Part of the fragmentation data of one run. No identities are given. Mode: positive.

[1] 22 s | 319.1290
96.923 : 1000
319.126 : 962
236.881 : 916
260.929 : 665
138.939 : 420
284.095 : 301
302.100 : 298
301.137 : 298
256.096 : 203
203.054 : 191
255.119 : 183
237.005 : 176
220.937 : 159
136.935 : 151

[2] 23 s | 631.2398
466.952 : 1000
631.236 : 794
302.946 : 749
299.139 : 552
548.949 : 455
136.941 : 379
284.970 : 351
286.973 : 343
448.973 : 332
270.948 : 275
138.939 : 269
548.966 : 257
513.215 : 249
613.221 : 236

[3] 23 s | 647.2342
466.950 : 1000
647.239 : 860
302.946 : 689
318.921 : 682
300.949 : 650
564.929 : 620
548.965 : 610
482.924 : 582
464.954 : 504
218.941 : 461
220.942 : 458
136.941 : 434
546.959 : 410
138.939 : 347

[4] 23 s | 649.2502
649.255 : 1000
299.137 : 365
301.119 : 158
469.072 : 157
387.091 : 143
452.994 : 135
550.782 : 128
551.039 : 128
302.954 : 126
136.940 : 122
114.896 : 122
452.923 : 116
531.224 : 94
613.220 : 90

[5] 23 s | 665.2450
665.248 : 1000
529.214 : 381
315.131 : 312
333.109 : 255
547.228 : 253
647.234 : 248
567.015 : 223
315.092 : 184
469.134 : 172
629.222 : 163
469.017 : 156
528.191 : 149
587.190 : 122
566.942 : 120

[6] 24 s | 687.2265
588.807 : 1000
490.827 : 755
687.232 : 659
294.875 : 490
234.919 : 359
316.924 : 338
292.876 : 324
136.940 : 269
310.846 : 258
490.903 : 243
112.896 : 236
392.839 : 207
392.911 : 207
114.892 : 204

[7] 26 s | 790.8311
316.920 : 1000
594.875 : 964
790.831 : 935
610.851 : 767
512.874 : 713
496.899 : 694
332.894 : 631
414.896 : 496
692.857 : 471
234.917 : 441
218.942 : 235
136.940 : 188
398.923 : 181
300.946 : 101

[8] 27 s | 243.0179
243.016 : 1000
183.094 : 371
105.065 : 88
145.081 : 78
198.062 : 61
186.116 : 59
140.145 : 25

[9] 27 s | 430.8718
136.940 : 1000
234.917 : 969
332.893 : 704
430.871 : 66
176.873 : 27

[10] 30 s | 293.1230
293.123 : 1000
232.981 : 760
256.960 : 399
146.871 : 377
149.019 : 203
157.004 : 156
275.204 : 138
209.119 : 120
214.953 : 91
275.163 : 69
59.068 : 64
210.159 : 60

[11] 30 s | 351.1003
351.100 : 1000
333.162 : 165
307.024 : 79
252.916 : 72
289.077 : 38

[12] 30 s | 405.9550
405.959 : 1000
346.023 : 711
302.022 : 174
361.956 : 95
196.048 : 82
258.031 : 60
284.023 : 42
286.001 : 35
140.998 : 30
115.137 : 27
289.927 : 21

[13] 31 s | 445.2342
445.231 : 1000
59.064 : 382
341.019 : 41
116.967 : 32
59.091 : 23

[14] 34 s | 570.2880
195.036 : 1000
570.290 : 654
116.968 : 150
134.980 : 27
376.261 : 20

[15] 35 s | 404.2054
387.182 : 1000
377.265 : 603
303.190 : 434
105.071 : 355
121.065 : 342
276.179 : 184
267.124 : 174
293.207 : 169
404.207 : 144
210.134 : 113
275.178 : 103
346.022 : 101
294.191 : 93
293.190 : 91

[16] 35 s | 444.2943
376.259 : 1000
383.960 : 180
346.017 : 171
69.045 : 166
346.033 : 102
295.991 : 63
444.293 : 58

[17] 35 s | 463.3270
463.330 : 1000
376.260 : 859
88.078 : 88
427.315 : 66
195.034 : 56
445.060 : 51
377.260 : 47

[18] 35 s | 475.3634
475.366 : 1000
376.262 : 671
415.211 : 254
100.113 : 108
293.184 : 49
307.186 : 36
302.185 : 31
376.350 : 21
355.068 : 21
289.211 : 19
433.244 : 17
414.210 : 17
83.091 : 15

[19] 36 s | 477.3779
477.371 : 1000
376.264 : 850
102.128 : 654
101.076 : 106
302.180 : 76
195.032 : 68
377.260 : 63
102.091 : 60
193.103 : 60
293.186 : 56
59.064 : 42
459.312 : 35
60.081 : 25
417.129 : 22

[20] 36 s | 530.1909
530.193 : 1000
341.113 : 584
512.185 : 167
162.091 : 62
342.096 : 47
324.114 : 46
409.144 : 44
295.106 : 40
282.106 : 37
395.112 : 29
383.974 : 28
488.179 : 16

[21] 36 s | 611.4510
611.453 : 1000
376.260 : 659
219.174 : 368
375.084 : 20

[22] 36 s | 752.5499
376.261 : 1000
377.264 : 979

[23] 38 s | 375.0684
314.984 : 1000
293.009 : 797
302.189 : 580
232.983 : 518
292.204 : 314
275.179 : 248
334.032 : 168
302.920 : 160
375.074 : 156
343.238 : 149
148.894 : 147
149.061 : 133
293.193 : 118
209.126 : 116

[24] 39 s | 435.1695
435.170 : 1000
229.002 : 642
183.042 : 301
376.260 : 296
165.031 : 207
379.107 : 122
117.011 : 109
147.021 : 80
159.020 : 39
417.159 : 38
59.064 : 37
135.021 : 30
83.051 : 25
82.991 : 24

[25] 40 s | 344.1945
59.065 : 1000
85.031 : 734
327.081 : 617
286.145 : 563
285.206 : 551
201.054 : 244
183.173 : 155
291.237 : 79
309.247 : 76
60.089 : 58
144.102 : 56
171.042 : 45
215.027 : 39
135.045 : 38

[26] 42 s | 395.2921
378.267 : 1000
395.296 : 112
377.263 : 104
376.261 : 44
302.187 : 31
304.193 : 28
294.205 : 25
295.193 : 21

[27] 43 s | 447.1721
447.171 : 1000
391.109 : 855
331.133 : 331
387.196 : 320
405.949 : 256
297.133 : 201
335.046 : 172
388.192 : 146
353.190 : 135
59.065 : 112
175.015 : 96
165.032 : 82
429.012 : 66
195.041 : 44

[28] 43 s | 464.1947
447.172 : 1000
391.107 : 737
447.204 : 668
391.149 : 135
353.185 : 103
383.962 : 87
401.978 : 73
335.071 : 67
259.013 : 59
447.142 : 58
195.033 : 51
189.079 : 38
165.035 : 35
297.124 : 24

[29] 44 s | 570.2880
195.036 : 1000
570.288 : 793
116.968 : 120
376.262 : 33
134.980 : 30

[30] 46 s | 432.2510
387.196 : 1000
331.131 : 906
432.250 : 716
391.164 : 426
175.017 : 248
415.208 : 136
237.085 : 118
119.085 : 106
195.036 : 92
116.970 : 88
196.039 : 81
231.078 : 80
238.086 : 77
390.973 : 71

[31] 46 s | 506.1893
195.035 : 1000
312.161 : 366
116.969 : 220
383.977 : 105
383.959 : 70
444.033 : 59
506.185 : 59
227.071 : 57
401.993 : 34
283.191 : 29
445.933 : 24

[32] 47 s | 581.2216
195.036 : 1000
581.225 : 547
116.969 : 110
295.108 : 24

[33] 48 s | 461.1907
461.186 : 1000
405.126 : 742
349.060 : 85
383.967 : 73
353.190 : 62
242.945 : 58
227.061 : 57
175.055 : 33
195.035 : 26
165.029 : 24
357.258 : 24
340.953 : 23
297.137 : 22
283.109 : 21

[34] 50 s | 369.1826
313.121 : 1000
369.182 : 672
83.052 : 132
257.059 : 125
175.014 : 66
227.050 : 52
129.068 : 26
83.064 : 22
121.064 : 20

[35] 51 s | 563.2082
195.036 : 1000
563.211 : 256
116.968 : 124
59.064 : 34
371.051 : 27
369.051 : 26
134.979 : 22

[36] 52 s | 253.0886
195.036 : 1000
116.968 : 816
59.064 : 423
253.092 : 76
134.979 : 76
114.954 : 36
152.989 : 28
88.937 : 23

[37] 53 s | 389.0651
195.036 : 1000
116.968 : 337
371.056 : 182
134.979 : 46
389.064 : 43
152.989 : 28

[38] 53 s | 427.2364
427.233 : 1000
59.066 : 366
232.990 : 145
217.016 : 123
116.971 : 116
232.984 : 95
195.039 : 78

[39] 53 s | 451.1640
451.164 : 1000
331.131 : 306
395.100 : 291
387.193 : 178
377.092 : 153
433.154 : 128
175.014 : 93
339.037 : 78
275.066 : 33
321.027 : 30
390.973 : 28
165.031 : 26
231.079 : 24
147.018 : 23

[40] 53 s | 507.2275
451.165 : 1000
331.127 : 277
395.100 : 242
433.157 : 198
387.203 : 198
195.033 : 178
377.093 : 119
406.175 : 64
321.036 : 57
507.228 : 48
195.059 : 44
405.943 : 43
175.016 : 21

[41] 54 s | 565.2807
371.054 : 1000
565.282 : 810
195.036 : 298
509.216 : 183
329.007 : 135
59.063 : 79
310.999 : 76
353.041 : 38
116.967 : 27
268.951 : 27
451.165 : 21
295.003 : 21

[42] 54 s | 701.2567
701.256 : 1000
195.036 : 576
645.197 : 131
451.166 : 98
116.968 : 61
134.980 : 18

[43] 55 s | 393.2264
376.259 : 1000
149.023 : 184
302.191 : 102
337.023 : 74
292.199 : 55
151.042 : 47
207.173 : 37
225.185 : 33
195.031 : 32
374.944 : 30
197.191 : 25
293.187 : 24
209.128 : 22
293.199 : 22

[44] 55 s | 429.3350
369.180 : 1000
59.063 : 837
313.118 : 691
371.051 : 505
429.332 : 498
385.251 : 273
193.019 : 193
370.155 : 178
235.064 : 142
116.968 : 134
195.036 : 129
257.057 : 99
235.074 : 47

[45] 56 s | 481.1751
481.174 : 1000
425.110 : 639
195.039 : 250
369.189 : 89
181.028 : 88
165.033 : 84
175.017 : 36
369.048 : 31
175.039 : 22
275.005 : 18
113.000 : 17
147.121 : 13

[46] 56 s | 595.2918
595.293 : 1000
401.190 : 150
539.226 : 116
59.064 : 62
539.184 : 35
578.223 : 27
401.215 : 27
509.106 : 26
413.161 : 23
578.259 : 18
539.245 : 18
481.175 : 17
539.270 : 13
59.078 : 11

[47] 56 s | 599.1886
195.036 : 1000
599.185 : 444
116.969 : 74
134.978 : 73
152.992 : 48
496.088 : 27

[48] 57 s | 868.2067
614.159 : 1000
868.210 : 910
808.194 : 725
559.130 : 87
570.166 : 76
674.183 : 65
674.213 : 49
632.174 : 37
618.012 : 31

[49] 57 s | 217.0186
217.018 : 1000
158.016 : 139
98.975 : 73
200.129 : 26

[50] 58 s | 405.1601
349.098 : 1000
405.157 : 823
175.015 : 346
293.034 : 271
195.035 : 201
231.078 : 85
387.046 : 49
116.970 : 40
232.981 : 38
147.120 : 38
211.027 : 27
55.057 : 23
134.977 : 22
119.041 : 20

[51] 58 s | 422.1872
405.158 : 1000
349.096 : 791
293.036 : 238
175.016 : 140
355.013 : 42

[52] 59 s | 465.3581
405.161 : 1000
349.097 : 931
465.352 : 889
447.346 : 783
429.326 : 502
293.037 : 219
387.320 : 216
405.318 : 184
401.340 : 183
59.063 : 147
349.136 : 102
195.033 : 102
59.069 : 98
315.229 : 97

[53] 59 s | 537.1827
195.035 : 1000
481.179 : 185
116.969 : 152
481.198 : 70
425.112 : 66
479.179 : 53
537.178 : 37
152.987 : 30
282.051 : 27

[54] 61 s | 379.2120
149.022 : 1000
361.270 : 284
379.217 : 255
257.002 : 180
256.967 : 150
195.037 : 143
101.061 : 141
214.957 : 137
319.233 : 134
261.152 : 91
343.275 : 69
84.083 : 68
71.088 : 63
119.069 : 61

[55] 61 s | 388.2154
371.197 : 1000
315.134 : 834
175.013 : 271
196.037 : 211
371.317 : 138
195.032 : 120
194.051 : 77
116.977 : 62
371.229 : 55
163.075 : 55
129.052 : 49
116.964 : 31
347.021 : 27
231.070 : 22

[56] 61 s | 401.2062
59.064 : 1000
341.083 : 164
289.054 : 151
141.051 : 105
383.294 : 87
289.066 : 75

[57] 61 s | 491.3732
195.037 : 1000
473.365 : 767
432.222 : 419
437.350 : 316
403.346 : 304
413.341 : 205
71.052 : 170
455.350 : 161
196.034 : 141

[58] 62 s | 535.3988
535.400 : 1000
499.374 : 377
517.395 : 343
373.268 : 331
415.288 : 145
389.270 : 140
268.196 : 116
391.298 : 105
195.046 : 99
383.296 : 69
116.972 : 58
115.039 : 38
450.160 : 38
414.958 : 36

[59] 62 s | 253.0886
195.036 : 1000
116.969 : 802
59.064 : 402
134.979 : 75
253.092 : 69
114.952 : 33
88.939 : 27
152.991 : 27

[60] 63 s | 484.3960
431.352 : 1000
403.358 : 694
467.370 : 653
449.363 : 649
413.344 : 422
484.393 : 321
389.340 : 125
366.145 : 95
291.236 : 88
301.256 : 85
279.236 : 81
317.246 : 81
385.351 : 74
424.135 : 59

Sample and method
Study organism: Homo sapiens/Rattus norvegicus
This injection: method: QTOF positive mode
Project: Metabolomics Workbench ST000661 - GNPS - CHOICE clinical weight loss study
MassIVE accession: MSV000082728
